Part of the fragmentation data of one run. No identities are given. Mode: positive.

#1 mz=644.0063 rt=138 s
217.1227:13
241.1084:14
242.1074:11
269.1062:15
314.1646:14
315.1591:9
315.1845:10
397.1713:12
641.8279:10
644.0140:100

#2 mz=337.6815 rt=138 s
116.0741:24
143.1169:53
171.1117:59
172.1149:10
181.1318:8
233.1289:15
233.1634:8
244.1269:100
261.1232:22
268.1607:10

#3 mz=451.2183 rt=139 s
110.0658:23
155.0984:13
229.1152:11
244.1251:12
249.1653:13
279.1361:100
341.1853:23
395.1954:19
419.2151:11
449.2016:12

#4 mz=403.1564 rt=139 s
94.0125:12
183.1185:10
201.0545:10
213.0681:13
222.1031:12
270.0320:9
302.1226:8
341.2816:10
386.2021:7
403.1529:100

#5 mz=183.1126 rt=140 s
99.9517:16
127.1146:13
131.9825:14
141.9617:29
142.9324:15
155.1207:64
159.9689:43
160.9727:17
178.8770:13
183.1146:100

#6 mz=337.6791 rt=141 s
130.0494:6
143.1175:56
144.1216:7
147.0758:8
171.1120:49
227.1038:9
233.1284:9
244.1283:100
245.1308:11
261.1256:8

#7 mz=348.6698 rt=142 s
143.1154:100
158.0638:11
171.1118:75
173.1249:11
180.0843:11
188.0873:13
235.1164:11
237.0918:13
312.1845:11
320.1125:14

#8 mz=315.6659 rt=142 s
102.0575:54
130.0521:22
177.1026:22
201.1228:28
227.0970:25
229.1550:48
230.1558:30
240.1400:21
255.1072:35
272.1340:100

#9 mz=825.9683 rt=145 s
244.8782:19
245.8920:25
282.1190:14
337.9056:20
407.2233:14
471.9231:14
583.9377:14
673.9788:16
693.9556:11
825.9635:100

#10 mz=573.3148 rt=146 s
196.1028:7
198.1088:5
214.1263:6
217.1314:14
265.1079:6
282.0850:7
414.2202:6
428.2205:8
556.2845:6
573.3115:100

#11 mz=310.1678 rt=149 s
104.0532:100
106.0429:6
147.1129:12
212.1360:12
217.1182:12
226.1551:11
229.0990:7
244.1665:45
274.1426:6
292.1497:9

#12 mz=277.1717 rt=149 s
86.0987:100
169.1252:32
181.1295:29
190.1401:42
211.1430:37
227.0888:33
233.1315:36
237.1106:35
244.1300:47
272.9039:33

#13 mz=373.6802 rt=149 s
167.0801:53
178.0518:14
195.0748:38
217.1332:46
233.0954:43
234.0975:12
244.1660:100
245.1676:28
259.0763:76
340.1357:21

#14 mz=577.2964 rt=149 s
183.1400:39
197.0750:37
240.1344:35
240.1654:35
264.1374:58
316.1877:94
362.1880:36
368.1881:47
575.3207:69
577.2945:100

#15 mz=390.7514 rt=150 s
167.1613:8
169.1316:6
185.1639:5
244.1279:100
245.1330:12
279.1596:6
307.2001:5
341.2561:11
342.2609:7
389.1618:6

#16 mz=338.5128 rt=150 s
86.0871:32
120.0759:53
129.1024:40
176.1199:30
185.1660:71
213.1608:79
217.1339:30
222.1202:29
244.1302:60
244.1674:100

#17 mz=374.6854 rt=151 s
129.1041:23
167.0818:69
185.0904:54
217.1310:33
219.1282:23
233.0968:31
233.1405:23
244.0768:25
244.1649:100
259.0680:30

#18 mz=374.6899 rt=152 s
167.0804:36
185.0931:22
197.1305:11
215.0805:25
218.1384:14
233.0916:62
234.1040:17
243.0767:18
244.1626:100
365.7074:11

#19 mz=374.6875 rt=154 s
167.0803:65
185.0891:16
215.0845:15
217.1328:24
226.1578:10
233.0956:44
243.0816:22
244.1652:100
245.1649:12
261.0921:15

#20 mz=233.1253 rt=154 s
174.9900:8
217.0712:7
233.1269:100

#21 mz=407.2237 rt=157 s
173.1308:16
183.1452:43
187.0704:17
199.1049:16
217.1216:100
227.1787:39
241.1134:19
263.1413:16
286.1364:33
312.1892:21

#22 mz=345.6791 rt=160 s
84.0444:48
197.0579:23
215.1478:27
244.1328:59
282.1487:24
318.1028:25
323.1676:29
323.7754:26
337.1635:29
345.6786:100

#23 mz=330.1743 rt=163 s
130.0475:29
132.1046:24
143.1121:25
148.0601:29
217.1357:46
245.1119:100
246.1148:24
261.1180:25
274.1705:27
319.0972:25

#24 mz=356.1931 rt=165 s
116.0745:9
120.0763:6
166.1109:6
216.1459:7
219.0537:6
271.1370:19
272.1375:8
294.0746:10
324.1602:6
356.1970:100

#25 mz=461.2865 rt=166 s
110.0719:32
178.1365:15
183.1495:13
197.1304:17
211.1380:12
223.1571:56
229.1564:24
251.1537:57
459.2601:19
461.2869:100

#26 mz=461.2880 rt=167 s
110.0705:49
169.1343:26
197.1242:36
223.1565:53
251.1511:93
252.1491:36
263.1354:25
360.1955:35
459.2638:28
461.2844:100

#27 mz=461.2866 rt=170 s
110.0696:33
195.1058:22
197.1302:65
223.1530:86
251.1432:100
263.1422:96
360.1919:56
361.1892:24
459.2634:44
461.2870:70

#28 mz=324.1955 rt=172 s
86.0986:18
106.0494:39
116.0715:100
136.0882:19
146.0534:17
169.9978:18
171.1439:26
181.1066:16
182.0933:17
209.1021:20

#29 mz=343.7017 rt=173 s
129.1037:13
169.1059:21
197.1028:28
201.1252:19
213.1574:17
214.1290:65
214.1627:17
215.1359:21
229.1197:33
229.1543:100

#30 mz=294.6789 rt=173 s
96.0652:15
116.0509:13
116.0700:100
122.0668:18
123.0781:9
235.1548:46
261.1415:8
263.1458:35
264.1494:18
293.1458:10

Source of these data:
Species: Staphylococcus aureus
Mass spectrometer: maXis
Preparation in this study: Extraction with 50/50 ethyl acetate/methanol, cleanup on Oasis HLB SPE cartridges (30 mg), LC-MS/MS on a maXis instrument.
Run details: material: bacterial isolate extract; clinical group: atopic dermatitis; extract: ethyl acetate/methanol 50/50, SPE Oasis HLB
Title: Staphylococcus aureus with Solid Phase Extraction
